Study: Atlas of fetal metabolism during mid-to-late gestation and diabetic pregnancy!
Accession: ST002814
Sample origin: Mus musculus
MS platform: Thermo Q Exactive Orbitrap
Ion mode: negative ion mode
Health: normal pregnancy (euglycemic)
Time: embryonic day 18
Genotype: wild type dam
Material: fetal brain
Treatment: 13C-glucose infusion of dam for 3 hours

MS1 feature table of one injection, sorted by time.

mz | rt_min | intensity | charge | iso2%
189.054 | 4.20 | 1.5e5 | - | -
408.140 | 4.20 | 1.4e5 | 1 | -
92.042 | 4.20 | 1.3e5 | - | -
92.010 | 4.20 | 8.9e4 | - | -
338.036 | 4.20 | 8.1e4 | - | -
404.130 | 4.20 | 6.7e4 | - | -
328.044 | 4.20 | 6.6e4 | - | -
412.104 | 4.20 | 6.2e4 | - | -
188.051 | 4.20 | 4.6e4 | - | -
193.061 | 4.20 | 4.5e4 | - | -
279.067 | 4.20 | 2.9e4 | - | -
148.060 | 4.20 | 2.9e4 | - | -
233.083 | 4.20 | 2.8e4 | - | -
182.928 | 4.20 | 2.6e4 | - | -
164.093 | 4.20 | 2.5e4 | - | -
327.044 | 4.20 | 1.8e4 | - | -
353.114 | 4.20 | 1.8e4 | - | -
110.988 | 4.20 | 1.5e4 | - | -
100.039 | 4.20 | 1.5e4 | - | -
211.008 | 4.20 | 1.4e4 | - | -
143.011 | 4.20 | 1.3e4 | - | -
337.897 | 4.20 | 1.1e4 | - | -
94.037 | 4.25 | 5.8e4 | - | -
400.091 | 4.25 | 3.7e4 | - | -
239.039 | 4.25 | 3.5e4 | - | -
133.030 | 4.25 | 2.9e4 | - | -
355.015 | 4.25 | 2.6e4 | - | -
184.935 | 4.25 | 2.4e4 | - | -
267.059 | 4.25 | 2.1e4 | - | -
114.935 | 4.25 | 1.7e4 | - | -
103.012 | 4.25 | 1.6e4 | - | -
85.003 | 4.25 | 1.3e4 | - | -
92.009 | 4.31 | 1.7e5 | - | -
92.056 | 4.31 | 1.2e5 | - | -
90.049 | 4.31 | 7.7e4 | - | -
287.989 | 4.31 | 5.2e4 | - | -
94.049 | 4.31 | 3.4e4 | - | -
366.962 | 4.31 | 3.1e4 | - | -
244.118 | 4.31 | 3.1e4 | - | -
291.995 | 4.31 | 2.9e4 | - | -
192.997 | 4.31 | 2.5e4 | - | -
201.056 | 4.31 | 2.4e4 | - | -
288.058 | 4.31 | 2.4e4 | - | -
305.036 | 4.31 | 2.2e4 | - | -
172.060 | 4.31 | 2.0e4 | - | -
333.093 | 4.31 | 2.0e4 | - | -
240.143 | 4.31 | 1.7e4 | - | -
273.985 | 4.31 | 1.6e4 | - | -
358.880 | 4.31 | 1.6e4 | - | -
111.049 | 4.31 | 1.5e4 | - | -
117.035 | 4.31 | 1.4e4 | - | -
288.985 | 4.36 | 1.7e5 | - | -
217.034 | 4.36 | 1.3e5 | 1 | 16
92.043 | 4.36 | 1.3e5 | - | -
223.038 | 4.36 | 1.3e5 | - | -
182.990 | 4.36 | 1.0e5 | - | -
270.975 | 4.36 | 9.0e4 | - | -
157.012 | 4.36 | 8.7e4 | - | -
279.038 | 4.36 | 5.6e4 | - | -
346.118 | 4.36 | 5.1e4 | - | -
435.088 | 4.36 | 5.0e4 | - | -
115.019 | 4.36 | 4.7e4 | - | -
174.039 | 4.36 | 4.5e4 | - | -
413.167 | 4.36 | 3.5e4 | - | -
379.100 | 4.36 | 3.1e4 | - | -
481.193 | 4.36 | 2.8e4 | - | -
278.070 | 4.36 | 2.5e4 | - | -
162.022 | 4.36 | 2.4e4 | - | -
281.035 | 4.36 | 2.3e4 | - | -
166.028 | 4.36 | 2.2e4 | - | -
324.074 | 4.36 | 2.2e4 | - | -
305.136 | 4.36 | 1.6e4 | - | -
103.050 | 4.36 | 1.6e4 | - | -
185.154 | 4.36 | 1.6e4 | - | -
360.071 | 4.36 | 1.3e4 | - | -
187.048 | 4.42 | 1.1e5 | - | -
92.057 | 4.42 | 9.1e4 | - | -
226.082 | 4.42 | 8.8e4 | - | -
298.989 | 4.42 | 7.8e4 | - | -
374.156 | 4.42 | 6.7e4 | 1 | -
232.924 | 4.42 | 5.5e4 | - | -
130.081 | 4.42 | 4.3e4 | - | -
194.905 | 4.42 | 4.1e4 | - | -
308.073 | 4.42 | 3.0e4 | - | -
96.008 | 4.42 | 2.9e4 | - | -
174.076 | 4.42 | 2.8e4 | - | -
362.969 | 4.42 | 2.8e4 | - | -
269.978 | 4.42 | 2.6e4 | - | -
197.005 | 4.42 | 2.5e4 | - | -
208.934 | 4.42 | 2.5e4 | - | -
136.990 | 4.42 | 1.7e4 | - | -
142.086 | 4.42 | 1.6e4 | - | -
335.901 | 4.42 | 1.3e4 | - | -
304.052 | 4.47 | 9.8e4 | - | -
92.010 | 4.47 | 8.9e4 | - | -
182.970 | 4.47 | 7.4e4 | - | -
343.062 | 4.47 | 5.1e4 | - | -
154.946 | 4.47 | 4.8e4 | - | -
173.956 | 4.47 | 4.3e4 | - | -
99.007 | 4.47 | 3.9e4 | - | -
334.026 | 4.47 | 3.0e4 | - | -
235.038 | 4.47 | 2.8e4 | - | -
166.110 | 4.47 | 2.7e4 | - | -
174.953 | 4.47 | 2.6e4 | - | -
166.060 | 4.47 | 2.4e4 | - | -
387.076 | 4.47 | 2.4e4 | - | -
181.016 | 4.47 | 2.1e4 | - | -
375.022 | 4.47 | 1.9e4 | - | -
194.939 | 4.47 | 1.8e4 | - | -
253.038 | 4.47 | 1.5e4 | - | -
224.092 | 4.47 | 1.3e4 | - | -
396.071 | 4.53 | 1.6e5 | - | -
207.076 | 4.53 | 8.8e4 | - | -
89.029 | 4.53 | 7.6e4 | - | -
324.165 | 4.53 | 4.3e4 | - | -
92.037 | 4.53 | 3.7e4 | - | -
94.970 | 4.53 | 2.6e4 | - | -
131.083 | 4.53 | 2.4e4 | - | -
398.086 | 4.53 | 2.2e4 | - | -
137.985 | 4.53 | 1.9e4 | - | -
169.016 | 4.58 | 1.9e5 | - | -
325.967 | 4.58 | 8.7e4 | - | -
158.117 | 4.58 | 7.6e4 | - | -
130.103 | 4.58 | 6.8e4 | - | -
130.126 | 4.58 | 6.7e4 | - | -
130.069 | 4.58 | 6.7e4 | - | -
372.104 | 4.58 | 5.6e4 | - | -
130.081 | 4.58 | 4.6e4 | - | -
196.072 | 4.58 | 3.6e4 | - | -
342.013 | 4.58 | 2.8e4 | - | -
159.076 | 4.58 | 2.4e4 | - | -
130.066 | 4.58 | 2.2e4 | - | -
197.021 | 4.58 | 2.0e4 | - | -
78.994 | 4.58 | 1.9e4 | - | -
275.935 | 4.58 | 1.9e4 | - | -
130.077 | 4.58 | 1.7e4 | - | -
156.942 | 4.58 | 1.5e4 | - | -
164.954 | 4.58 | 1.5e4 | - | -
156.102 | 4.58 | 1.2e4 | - | -
322.113 | 4.63 | 1.2e5 | 1 | -
220.092 | 4.63 | 1.1e5 | 1 | -
202.107 | 4.63 | 8.7e4 | - | -
264.108 | 4.63 | 8.1e4 | - | -
348.090 | 4.63 | 5.4e4 | - | -
270.101 | 4.63 | 5.3e4 | - | -
152.022 | 4.63 | 4.2e4 | - | -
242.103 | 4.63 | 3.9e4 | - | -
152.051 | 4.63 | 3.8e4 | - | -
173.983 | 4.63 | 3.3e4 | - | -
386.120 | 4.63 | 3.2e4 | - | -
231.098 | 4.63 | 2.6e4 | - | -
184.951 | 4.63 | 2.5e4 | - | -
363.089 | 4.63 | 2.3e4 | - | -
127.995 | 4.63 | 2.3e4 | - | -
128.018 | 4.63 | 2.0e4 | - | -
264.073 | 4.63 | 1.7e4 | - | -
226.074 | 4.63 | 1.6e4 | - | -
286.090 | 4.63 | 1.5e4 | - | -
302.000 | 4.69 | 1.5e5 | 1 | 13
160.097 | 4.69 | 1.1e5 | - | -
183.028 | 4.69 | 1.1e5 | - | -
130.125 | 4.69 | 7.9e4 | - | -
131.044 | 4.69 | 6.7e4 | - | -
166.109 | 4.69 | 2.9e4 | - | -
132.047 | 4.69 | 2.1e4 | - | -
137.026 | 4.69 | 2.0e4 | - | -
130.095 | 4.69 | 1.9e4 | - | -
184.968 | 4.69 | 1.7e4 | - | -
205.159 | 4.69 | 1.5e4 | - | -
411.126 | 4.74 | 5.8e4 | - | -
182.048 | 4.74 | 4.5e4 | - | -
150.016 | 4.74 | 4.1e4 | - | -
267.083 | 4.74 | 3.9e4 | - | -
273.076 | 4.74 | 3.8e4 | - | -
308.080 | 4.74 | 3.1e4 | - | -
339.122 | 4.74 | 2.9e4 | - | -
280.078 | 4.74 | 2.8e4 | - | -
253.031 | 4.74 | 2.6e4 | - | -
128.039 | 4.74 | 1.9e4 | - | -
236.004 | 4.80 | 1.2e5 | - | -
130.102 | 4.80 | 8.2e4 | - | -
176.055 | 4.80 | 6.9e4 | - | -
146.965 | 4.80 | 4.9e4 | - | -
130.082 | 4.80 | 4.0e4 | - | -
253.086 | 4.80 | 2.9e4 | - | -
157.015 | 4.80 | 2.4e4 | - | -
300.119 | 4.80 | 2.4e4 | - | -
313.930 | 4.80 | 2.4e4 | - | -
167.053 | 4.80 | 2.3e4 | - | -
444.197 | 4.80 | 2.2e4 | - | -
142.995 | 4.80 | 2.0e4 | - | -
184.953 | 4.80 | 2.0e4 | - | -
447.209 | 4.80 | 2.0e4 | - | -
237.950 | 4.80 | 1.9e4 | - | -
470.008 | 4.80 | 1.7e4 | - | -
201.112 | 4.80 | 1.7e4 | - | -
128.029 | 4.80 | 1.6e4 | - | -
151.978 | 4.80 | 1.4e4 | - | -
204.114 | 4.80 | 1.4e4 | - | -
280.085 | 4.84 | 6.7e4 | - | -
156.012 | 4.84 | 6.3e4 | - | -
342.122 | 4.84 | 3.6e4 | - | -
250.067 | 4.84 | 3.2e4 | - | -
283.133 | 4.84 | 2.7e4 | - | -
233.020 | 4.84 | 2.7e4 | - | -
185.092 | 4.84 | 2.0e4 | - | -
184.097 | 4.84 | 1.7e4 | - | -
131.070 | 4.84 | 1.3e4 | - | -
253.049 | 4.90 | 1.6e5 | 1 | -
150.038 | 4.90 | 1.4e5 | - | -
188.035 | 4.90 | 8.1e4 | - | -
148.062 | 4.90 | 4.1e4 | - | -
244.031 | 4.90 | 3.9e4 | - | -
147.995 | 4.90 | 3.8e4 | - | -
296.073 | 4.90 | 3.2e4 | - | -
232.025 | 4.90 | 3.0e4 | - | -
189.087 | 4.90 | 3.0e4 | - | -
127.050 | 4.90 | 2.9e4 | - | -
324.004 | 4.90 | 2.9e4 | - | -
359.131 | 4.90 | 2.8e4 | - | -
323.007 | 4.90 | 2.6e4 | - | -
266.089 | 4.90 | 2.3e4 | - | -
233.077 | 4.90 | 1.6e4 | - | -
325.113 | 4.90 | 1.6e4 | - | -
158.019 | 4.90 | 1.5e4 | - | -
384.151 | 4.90 | 1.4e4 | - | -
139.013 | 4.90 | 1.3e4 | - | -
145.061 | 4.90 | 1.3e4 | - | -
113.059 | 4.90 | 1.3e4 | - | -
126.018 | 4.95 | 1.5e5 | - | -
319.076 | 4.95 | 4.3e4 | - | -
337.087 | 4.95 | 4.3e4 | - | -
317.994 | 4.95 | 4.2e4 | - | -
361.037 | 4.95 | 3.3e4 | - | -
145.998 | 4.95 | 3.1e4 | - | -
100.039 | 4.95 | 3.0e4 | - | -
168.027 | 4.95 | 2.9e4 | - | -
146.092 | 4.95 | 2.8e4 | - | -
289.055 | 4.95 | 2.1e4 | - | -
388.135 | 4.95 | 2.0e4 | - | -
478.160 | 4.95 | 1.9e4 | - | -
234.097 | 4.95 | 1.9e4 | - | -
317.078 | 4.95 | 1.8e4 | - | -
390.133 | 4.95 | 1.8e4 | - | -
418.182 | 4.95 | 1.4e4 | - | -
116.034 | 5.00 | 1.2e5 | - | -
183.030 | 5.00 | 1.1e5 | - | -
148.023 | 5.00 | 3.8e4 | - | -
148.090 | 5.00 | 3.5e4 | - | -
198.054 | 5.00 | 3.0e4 | - | -
182.012 | 5.00 | 3.0e4 | - | -
104.034 | 5.00 | 2.5e4 | - | -
148.036 | 5.00 | 2.5e4 | - | -
317.100 | 5.00 | 2.4e4 | - | -
374.114 | 5.00 | 2.4e4 | - | -
357.133 | 5.00 | 2.0e4 | - | -
266.062 | 5.00 | 1.8e4 | - | -
82.028 | 5.00 | 1.6e4 | - | -
168.040 | 5.00 | 1.6e4 | - | -
153.029 | 5.00 | 1.3e4 | - | -
320.010 | 5.06 | 1.7e5 | - | -
203.066 | 5.06 | 1.4e5 | 1 | -
182.934 | 5.06 | 9.0e4 | - | -
320.161 | 5.06 | 7.8e4 | - | -
74.023 | 5.06 | 7.2e4 | - | -
210.043 | 5.06 | 7.1e4 | - | -
265.057 | 5.06 | 4.8e4 | - | -
146.063 | 5.06 | 4.4e4 | - | -
377.047 | 5.06 | 3.8e4 | - | -
392.125 | 5.06 | 2.7e4 | - | -
404.167 | 5.06 | 2.5e4 | - | -
146.039 | 5.06 | 2.4e4 | - | -
203.112 | 5.06 | 2.4e4 | - | -
148.022 | 5.06 | 2.3e4 | - | -
216.098 | 5.06 | 2.1e4 | - | -
209.023 | 5.06 | 2.0e4 | - | -
287.124 | 5.06 | 1.6e4 | - | -
414.169 | 5.11 | 1.4e5 | 1 | -
429.153 | 5.11 | 5.1e4 | - | -
176.001 | 5.11 | 3.0e4 | - | -
436.151 | 5.11 | 2.9e4 | - | -
241.038 | 5.11 | 2.7e4 | - | -
407.171 | 5.11 | 2.6e4 | - | -
116.049 | 5.11 | 1.9e4 | - | -
406.901 | 5.11 | 1.4e4 | - | -
338.072 | 5.16 | 1.1e5 | - | -
124.974 | 5.16 | 5.2e4 | - | -
124.953 | 5.16 | 5.0e4 | - | -
336.078 | 5.16 | 4.7e4 | - | -
125.005 | 5.16 | 4.4e4 | - | -
320.061 | 5.16 | 4.1e4 | - | -
126.904 | 5.16 | 3.9e4 | - | -
154.050 | 5.16 | 3.6e4 | - | -
300.952 | 5.16 | 2.8e4 | - | -
299.955 | 5.16 | 2.4e4 | - | -
185.021 | 5.16 | 2.3e4 | - | -
146.972 | 5.16 | 2.2e4 | - | -
203.005 | 5.16 | 2.1e4 | - | -
336.057 | 5.16 | 2.1e4 | - | -
203.091 | 5.16 | 1.8e4 | - | -
457.155 | 5.16 | 1.4e4 | - | -
143.011 | 5.16 | 1.3e4 | - | -
156.942 | 5.16 | 1.2e4 | - | -
268.070 | 5.16 | 1.1e4 | - | -
136.039 | 5.22 | 1.5e5 | - | -
230.103 | 5.22 | 1.3e5 | 1 | -
182.898 | 5.22 | 1.0e5 | - | -
155.045 | 5.22 | 7.5e4 | - | -
425.109 | 5.22 | 7.0e4 | - | -
315.038 | 5.22 | 5.7e4 | - | -
299.007 | 5.22 | 4.8e4 | - | -
376.933 | 5.22 | 4.6e4 | - | -
184.933 | 5.22 | 3.9e4 | - | -
125.989 | 5.22 | 3.1e4 | - | -
316.033 | 5.22 | 2.0e4 | - | -
329.065 | 5.22 | 1.9e4 | - | -
129.999 | 5.22 | 1.4e4 | - | -
199.069 | 5.27 | 1.6e5 | - | -
137.034 | 5.27 | 1.1e5 | - | -
259.129 | 5.27 | 6.5e4 | - | -
347.017 | 5.27 | 5.9e4 | - | -
264.087 | 5.27 | 4.6e4 | - | -
121.049 | 5.27 | 4.6e4 | - | -
337.079 | 5.27 | 3.6e4 | - | -
184.989 | 5.27 | 3.5e4 | - | -
403.111 | 5.27 | 3.2e4 | - | -
346.080 | 5.27 | 3.0e4 | - | -
346.090 | 5.27 | 2.9e4 | - | -
199.052 | 5.27 | 2.7e4 | - | -
379.992 | 5.27 | 2.7e4 | - | -
166.078 | 5.27 | 2.6e4 | - | -
344.074 | 5.27 | 2.4e4 | - | -
187.060 | 5.27 | 2.2e4 | - | -
124.994 | 5.27 | 1.9e4 | - | -
122.031 | 5.27 | 1.5e4 | - | -
200.002 | 5.27 | 1.4e4 | - | -
199.112 | 5.32 | 1.6e5 | - | -
325.035 | 5.32 | 1.5e5 | - | -
380.988 | 5.32 | 1.2e5 | 1 | -
99.007 | 5.32 | 8.9e4 | - | -
80.973 | 5.32 | 7.6e4 | - | -
199.044 | 5.32 | 7.5e4 | - | -
222.097 | 5.32 | 6.5e4 | - | -
302.014 | 5.32 | 6.3e4 | - | -
379.015 | 5.32 | 5.2e4 | - | -
261.012 | 5.32 | 4.5e4 | - | -
429.049 | 5.32 | 3.0e4 | - | -
254.995 | 5.32 | 2.8e4 | - | -
199.055 | 5.32 | 2.7e4 | - | -
78.957 | 5.32 | 2.4e4 | - | -
406.073 | 5.32 | 2.2e4 | - | -
239.017 | 5.32 | 2.1e4 | - | -
458.965 | 5.32 | 1.9e4 | - | -
180.032 | 5.32 | 1.9e4 | - | -
603.015 | 5.32 | 1.8e4 | - | -
437.168 | 5.32 | 1.7e4 | - | -
390.079 | 5.37 | 1.5e5 | - | -
373.053 | 5.37 | 7.7e4 | - | -
450.979 | 5.37 | 6.8e4 | - | -
363.105 | 5.37 | 6.7e4 | - | -
407.068 | 5.37 | 6.6e4 | - | -
422.143 | 5.37 | 5.1e4 | - | -
621.109 | 5.37 | 5.1e4 | - | -
610.169 | 5.37 | 4.5e4 | - | -
236.993 | 5.37 | 3.5e4 | - | -
503.055 | 5.37 | 3.4e4 | - | -
411.030 | 5.37 | 3.0e4 | - | -
409.074 | 5.37 | 2.9e4 | - | -
393.116 | 5.37 | 2.8e4 | - | -
643.090 | 5.37 | 2.6e4 | - | -
105.935 | 5.37 | 2.6e4 | - | -
113.034 | 5.37 | 1.8e4 | - | -
514.098 | 5.37 | 1.7e4 | - | -
224.037 | 5.37 | 1.6e4 | - | -
621.212 | 5.37 | 1.5e4 | - | -
198.963 | 5.42 | 1.6e5 | - | -
182.955 | 5.42 | 8.4e4 | - | -
265.009 | 5.42 | 7.3e4 | - | -
225.033 | 5.42 | 7.3e4 | - | -
157.024 | 5.42 | 4.9e4 | - | -
443.046 | 5.42 | 4.6e4 | - | -
632.151 | 5.42 | 4.3e4 | - | -
399.050 | 5.42 | 4.3e4 | - | -
442.122 | 5.42 | 3.2e4 | - | -
437.039 | 5.42 | 2.6e4 | - | -
293.114 | 5.42 | 2.4e4 | - | -
129.012 | 5.42 | 2.3e4 | - | -
137.026 | 5.42 | 2.2e4 | - | -
305.001 | 5.42 | 1.9e4 | - | -
77.013 | 5.42 | 1.6e4 | - | -
297.014 | 5.42 | 1.5e4 | - | -
261.149 | 5.42 | 1.4e4 | - | -
282.280 | 5.42 | 1.4e4 | - | -
269.248 | 5.42 | 1.4e4 | - | -
85.003 | 5.42 | 1.3e4 | - | -
381.030 | 5.48 | 1.7e5 | 1 | -
182.991 | 5.48 | 1.1e5 | - | -
146.081 | 5.48 | 1.0e5 | - | -
192.032 | 5.48 | 6.8e4 | - | -
122.974 | 5.48 | 6.8e4 | - | -
